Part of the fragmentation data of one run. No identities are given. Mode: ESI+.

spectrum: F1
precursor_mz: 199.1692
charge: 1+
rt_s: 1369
mz_array: [53.003, 55.054, 69.070, 83.086, 111.116]
intensity_array: [11, 16, 100, 5, 69]

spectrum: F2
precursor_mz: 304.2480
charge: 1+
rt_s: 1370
mz_array: [53.002, 55.054, 69.070, 83.085, 111.116, 199.169]
intensity_array: [6, 12, 77, 3, 100, 11]

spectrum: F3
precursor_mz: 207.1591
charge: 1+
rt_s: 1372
mz_array: [55.055, 57.070, 89.060, 101.096, 133.086, 140.983, 151.096, 173.170]
intensity_array: [12, 25, 100, 12, 23, 5, 9, 5]

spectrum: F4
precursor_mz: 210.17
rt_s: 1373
mz_array: [59.049, 117.091, 128.954, 193.145]
intensity_array: [100, 20, 22, 15]

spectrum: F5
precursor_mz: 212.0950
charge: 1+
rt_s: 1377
mz_array: [53.002, 58.065, 59.050, 70.065, 72.081, 88.075, 90.091, 123.011, 141.021, 168.068, 212.096]
intensity_array: [2, 14, 3, 1, 10, 4, 9, 13, 1, 4, 100]

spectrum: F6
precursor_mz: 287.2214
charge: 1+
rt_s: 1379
mz_array: [53.003, 55.055, 57.070, 69.070, 89.894, 111.116, 199.169]
intensity_array: [6, 15, 4, 100, 4, 99, 5]

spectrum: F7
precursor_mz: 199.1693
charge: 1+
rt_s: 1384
mz_array: [53.003, 55.055, 69.070, 83.086, 111.117, 158.155]
intensity_array: [10, 16, 100, 3, 70, 2]

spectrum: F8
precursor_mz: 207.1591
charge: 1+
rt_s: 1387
mz_array: [55.055, 57.070, 83.060, 89.060, 100.898, 101.096, 124.088, 133.086, 148.087, 151.098]
intensity_array: [10, 50, 9, 100, 6, 10, 9, 13, 6, 9]

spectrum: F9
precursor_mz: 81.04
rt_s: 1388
mz_array: [53.998, 54.034, 78.937]
intensity_array: [22, 100, 6]

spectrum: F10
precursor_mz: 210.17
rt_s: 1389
mz_array: [57.034, 59.049, 62.982, 117.090, 128.953, 168.078, 193.143]
intensity_array: [3, 100, 3, 27, 32, 4, 6]

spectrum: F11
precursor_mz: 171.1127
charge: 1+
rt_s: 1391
mz_array: [55.054, 57.057, 72.045, 74.097, 84.081, 89.071, 108.080, 111.092, 111.116, 121.967, 123.964, 125.108, 144.982, 171.113]
intensity_array: [6, 8, 16, 11, 6, 9, 8, 6, 7, 17, 8, 100, 10, 83]

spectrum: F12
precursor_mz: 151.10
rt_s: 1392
mz_array: [64.927, 89.060, 127.995]
intensity_array: [55, 12, 100]

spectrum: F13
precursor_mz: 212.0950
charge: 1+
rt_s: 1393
mz_array: [53.002, 58.065, 59.050, 70.065, 72.081, 88.075, 90.091, 123.011, 141.021, 168.068, 212.096]
intensity_array: [2, 15, 3, 1, 11, 4, 9, 12, 1, 4, 100]

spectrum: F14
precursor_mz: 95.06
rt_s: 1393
mz_array: [53.998, 54.034, 68.050, 86.939, 95.060]
intensity_array: [100, 44, 6, 4, 57]

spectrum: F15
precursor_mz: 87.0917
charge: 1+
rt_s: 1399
mz_array: [53.039, 58.066, 70.065, 87.092]
intensity_array: [12, 6, 100, 18]

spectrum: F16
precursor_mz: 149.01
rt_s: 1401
mz_array: [59.050, 62.929, 73.064, 107.987, 121.965, 125.998, 149.013]
intensity_array: [13, 42, 17, 3, 7, 100, 17]

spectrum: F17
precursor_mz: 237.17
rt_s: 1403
mz_array: [62.929, 64.927, 159.154, 172.874, 181.120, 189.880, 190.884, 212.898, 213.900, 237.168]
intensity_array: [31, 37, 5, 7, 6, 100, 25, 22, 31, 6]

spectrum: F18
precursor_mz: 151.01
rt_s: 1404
mz_array: [64.927, 81.045, 98.976, 123.965, 127.996, 151.013]
intensity_array: [46, 5, 4, 13, 100, 15]

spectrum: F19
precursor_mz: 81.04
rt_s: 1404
mz_array: [53.998, 54.034]
intensity_array: [33, 100]

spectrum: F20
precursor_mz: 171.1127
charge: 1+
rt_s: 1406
mz_array: [55.054, 57.057, 72.045, 72.080, 84.081, 89.071, 100.112, 108.080, 111.091, 125.108, 126.092, 154.087, 171.113]
intensity_array: [7, 7, 23, 3, 6, 10, 3, 8, 6, 100, 2, 2, 68]

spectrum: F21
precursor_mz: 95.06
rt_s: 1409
mz_array: [53.998, 54.034, 62.908, 66.031, 68.050, 95.060]
intensity_array: [100, 54, 3, 2, 4, 42]

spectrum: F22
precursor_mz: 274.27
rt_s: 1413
mz_array: [70.065, 88.075, 142.160, 235.799, 274.272]
intensity_array: [15, 13, 4, 4, 100]

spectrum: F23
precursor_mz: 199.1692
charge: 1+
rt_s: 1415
mz_array: [53.002, 55.054, 57.070, 67.054, 69.070, 72.044, 74.096, 111.116, 158.153]
intensity_array: [11, 16, 2, 2, 100, 3, 2, 68, 9]

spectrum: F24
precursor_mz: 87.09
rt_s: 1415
mz_array: [53.039, 58.065, 70.065, 87.092]
intensity_array: [12, 2, 100, 13]

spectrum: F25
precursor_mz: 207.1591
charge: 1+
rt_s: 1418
mz_array: [55.055, 57.070, 73.065, 89.060, 101.096, 124.087, 133.086, 145.124, 151.098, 165.113, 205.060]
intensity_array: [5, 22, 5, 100, 10, 4, 16, 4, 11, 15, 3]

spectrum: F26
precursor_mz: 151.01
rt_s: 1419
mz_array: [64.927, 67.962, 80.098, 89.060, 103.134, 127.996, 151.011]
intensity_array: [54, 4, 4, 11, 4, 100, 9]

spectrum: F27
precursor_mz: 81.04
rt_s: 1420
mz_array: [53.998, 54.034]
intensity_array: [28, 100]

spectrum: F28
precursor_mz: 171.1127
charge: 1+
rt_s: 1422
mz_array: [55.054, 57.057, 72.045, 72.081, 83.085, 84.081, 89.071, 100.112, 108.080, 111.092, 125.108, 126.090, 171.113]
intensity_array: [9, 9, 21, 3, 2, 8, 12, 7, 10, 2, 100, 2, 91]

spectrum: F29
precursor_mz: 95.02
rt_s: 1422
mz_array: [53.998, 54.034, 68.049]
intensity_array: [100, 46, 4]

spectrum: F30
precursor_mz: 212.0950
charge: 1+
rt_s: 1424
mz_array: [53.002, 58.065, 59.050, 70.065, 72.081, 88.076, 90.091, 123.011, 168.068, 212.096]
intensity_array: [2, 16, 3, 2, 12, 3, 8, 11, 4, 100]

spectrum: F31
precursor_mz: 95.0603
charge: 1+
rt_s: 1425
mz_array: [53.998, 54.034, 68.050, 72.953, 95.060]
intensity_array: [100, 67, 4, 2, 36]

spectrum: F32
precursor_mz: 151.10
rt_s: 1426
mz_array: [64.052, 64.927, 89.060, 127.995]
intensity_array: [4, 50, 17, 100]

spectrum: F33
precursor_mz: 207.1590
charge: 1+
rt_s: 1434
mz_array: [55.055, 57.070, 76.986, 89.059, 101.096, 107.060, 107.070, 124.087, 133.086, 143.033, 151.096, 159.819, 165.113]
intensity_array: [9, 32, 4, 100, 19, 5, 6, 9, 21, 5, 10, 4, 23]

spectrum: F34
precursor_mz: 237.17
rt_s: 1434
mz_array: [62.929, 64.927, 139.953, 140.107, 189.882, 190.884, 209.944, 212.898, 213.900, 237.168]
intensity_array: [28, 37, 7, 6, 100, 12, 7, 26, 42, 8]

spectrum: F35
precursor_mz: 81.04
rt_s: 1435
mz_array: [53.998, 54.034]
intensity_array: [25, 100]

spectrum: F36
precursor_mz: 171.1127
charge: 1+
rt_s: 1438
mz_array: [55.055, 57.057, 72.045, 72.080, 83.086, 84.081, 89.071, 97.920, 100.112, 108.080, 111.092, 125.108, 154.087, 171.113]
intensity_array: [9, 8, 27, 2, 3, 4, 12, 2, 8, 9, 2, 100, 2, 78]

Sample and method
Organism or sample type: Homo sapiens
Mass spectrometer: Q Exactive
Material: urine
Extract: chloroform/methanol/water (1:3:1)
Smoking: ExSmoker
Method: pHILIC, Q Exactive, positive mode MS/MS
Clinical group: resistant hypertension patients
Project: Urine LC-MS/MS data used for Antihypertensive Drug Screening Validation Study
